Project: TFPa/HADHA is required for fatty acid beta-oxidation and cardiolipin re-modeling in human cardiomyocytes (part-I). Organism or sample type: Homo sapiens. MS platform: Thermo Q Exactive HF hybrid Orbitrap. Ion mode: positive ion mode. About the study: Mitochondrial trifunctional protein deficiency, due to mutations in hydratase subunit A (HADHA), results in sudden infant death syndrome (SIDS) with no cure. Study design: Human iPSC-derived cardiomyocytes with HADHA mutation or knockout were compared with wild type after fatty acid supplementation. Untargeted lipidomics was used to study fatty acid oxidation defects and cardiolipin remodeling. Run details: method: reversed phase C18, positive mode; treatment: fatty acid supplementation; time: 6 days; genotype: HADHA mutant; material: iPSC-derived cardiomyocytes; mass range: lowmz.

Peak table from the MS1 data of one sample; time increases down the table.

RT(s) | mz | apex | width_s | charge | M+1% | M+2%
32 | 316.2480 | 6.4e5 | 3 | - | - | -
32 | 220.9342 | 2.8e5 | 9 | - | - | -
32 | 360.2740 | 6.2e5 | 2 | - | - | -
32 | 278.8930 | 2.3e5 | 9 | - | - | -
32 | 144.1382 | 1.8e5 | 3 | - | - | -
32 | 198.1765 | 2.3e5 | 9 | - | - | -
33 | 268.1937 | 1.3e6 | 27 | 1 | 9 | -
33 | 228.1957 | 5.3e5 | 3 | 1 | 14 | -
33 | 290.0743 | 3.9e5 | 2 | - | - | -
33 | 257.1681 | 2.9e5 | 2 | - | - | -
33 | 163.0752 | 2.7e5 | 2 | - | - | -
33 | 239.1277 | 2.3e5 | 2 | - | - | -
33 | 284.1850 | 2.3e5 | 3 | - | - | -
33 | 273.2535 | 1.9e5 | 3 | - | - | -
33 | 292.0724 | 1.9e5 | 2 | - | - | -
33 | 250.1775 | 1.8e5 | 2 | - | - | -
33 | 203.1210 | 1.7e5 | 1 | - | - | -
33 | 214.0990 | 6.3e5 | 7 | - | - | -
33 | 259.1472 | 4.3e5 | 12 | - | - | -
33 | 283.1802 | 3.3e5 | 5 | - | - | -
33 | 261.1097 | 2.9e5 | 2 | - | - | -
33 | 214.0703 | 2.0e5 | 7 | - | - | -
33 | 292.1751 | 2.0e5 | 2 | - | - | -
34 | 273.0906 | 1.8e5 | 2 | - | - | -
34 | 296.2581 | 3.0e5 | 6 | - | - | -
34 | 366.2635 | 2.6e5 | 10 | - | - | -
34 | 368.2794 | 1.9e5 | 2 | - | - | -
34 | 345.2034 | 1.7e5 | 3 | - | - | -
35 | 432.2375 | 3.4e5 | 2 | - | - | -
35 | 342.2637 | 2.7e5 | 2 | - | - | -
35 | 387.1800 | 1.6e5 | 2 | - | - | -
35 | 351.3004 | 3.7e5 | 2 | 1 | 19 | -
36 | 336.2503 | 5.8e5 | 2 | - | - | -
36 | 294.2425 | 5.6e5 | 4 | - | - | -
36 | 357.3109 | 4.0e5 | 3 | 1 | 27 | -
36 | 314.2687 | 3.7e5 | 2 | - | - | -
36 | 200.0740 | 2.4e5 | 7 | - | - | -
36 | 288.9216 | 2.2e5 | 10 | - | - | -
36 | 359.3264 | 2.1e5 | 4 | - | - | -
36 | 243.2430 | 1.6e5 | 2 | - | - | -
36 | 386.2897 | 6.0e5 | 2 | 1 | 24 | -
36 | 334.2347 | 3.9e5 | 4 | 1 | 17 | -
36 | 460.2689 | 2.2e5 | 4 | - | - | -
37 | 319.2736 | 3.2e5 | 1 | - | - | -
37 | 444.2953 | 8.3e5 | 2 | - | - | -
37 | 462.3435 | 4.8e5 | 3 | - | - | -
37 | 773.4924 | 1.8e6 | 2 | 1 | 43 | -
37 | 435.3313 | 1.3e6 | 2 | - | - | -
37 | 420.2964 | 1.3e6 | 3 | - | - | -
37 | 419.3009 | 5.1e5 | 2 | - | - | -
37 | 407.3010 | 4.4e5 | 1 | - | - | -
37 | 158.1537 | 2.5e5 | 3 | - | - | -
38 | 225.1958 | 1.2e6 | 2 | - | - | -
38 | 215.0878 | 4.5e5 | 2 | - | - | -
38 | 349.2841 | 3.9e5 | 4 | - | - | -
38 | 125.9862 | 3.2e5 | 47 | - | - | -
39 | 368.2789 | 8.1e5 | 3 | - | - | -
39 | 274.2738 | 3.7e5 | 1 | - | - | -
40 | 214.1016 | 5.3e5 | 2 | - | - | -
40 | 194.1174 | 5.0e5 | 63 | - | - | -
40 | 432.2376 | 1.7e6 | 2 | 1 | 22 | -
40 | 415.2112 | 1.2e6 | 2 | 1 | 23 | -
40 | 310.2375 | 2.1e5 | 2 | - | - | -
41 | 388.3054 | 1.7e6 | 2 | 1 | 25 | -
41 | 172.1694 | 2.4e5 | 2 | - | - | -
41 | 167.0126 | 2.3e5 | 17 | - | - | -
41 | 355.2950 | 2.2e5 | 2 | - | - | -
41 | 146.9802 | 1.9e5 | 48 | - | - | -
41 | 407.3014 | 2.1e6 | 2 | 1 | 22 | -
41 | 390.2747 | 5.1e5 | 1 | - | - | -
41 | 258.0974 | 1.9e5 | 73 | - | - | -
42 | 442.3999 | 8.1e5 | 1 | 1 | 19 | -
42 | 385.3170 | 4.2e5 | 2 | 1 | 29 | -
42 | 216.1954 | 3.0e5 | 1 | - | - | -
42 | 220.9342 | 2.9e5 | 73 | - | - | -
42 | 342.3190 | 2.3e5 | 1 | - | - | -
42 | 198.1765 | 2.2e5 | 2 | - | - | -
42 | 363.2615 | 1.0e6 | 2 | - | - | -
42 | 339.2275 | 2.9e5 | 4 | 1 | 22 | -
42 | 142.0039 | 1.8e5 | 5 | - | - | -
43 | 214.2520 | 2.1e6 | 2 | 1 | 15 | -
43 | 384.2853 | 2.8e5 | 4 | 1 | 18 | -
43 | 316.2843 | 1.4e6 | 2 | 1 | 20 | -
43 | 361.3421 | 1.1e6 | 2 | 1 | 24 | -
43 | 338.2663 | 9.9e5 | 2 | 1 | 19 | -
43 | 298.2738 | 5.4e5 | 3 | 1 | 17 | -
43 | 363.3002 | 1.9e5 | 3 | - | - | -
44 | 241.1731 | 1.7e6 | 2 | - | - | -
44 | 288.2894 | 4.9e5 | 3 | - | - | -
44 | 227.2004 | 4.2e5 | 2 | - | - | -
44 | 230.2476 | 3.8e5 | 1 | - | - | -
44 | 213.1850 | 2.2e5 | 3 | - | - | -
44 | 414.3210 | 2.0e6 | 2 | 1 | 23 | -
44 | 340.2954 | 1.1e6 | 2 | - | - | -
44 | 294.2426 | 8.7e5 | 2 | 1 | 21 | -
44 | 261.2211 | 7.0e5 | 3 | - | - | -
44 | 383.3628 | 5.1e5 | 2 | - | - | -
44 | 280.2633 | 3.3e5 | 2 | - | - | -
44 | 339.3003 | 3.2e5 | 2 | - | - | -
44 | 270.2425 | 3.2e5 | 2 | - | - | -
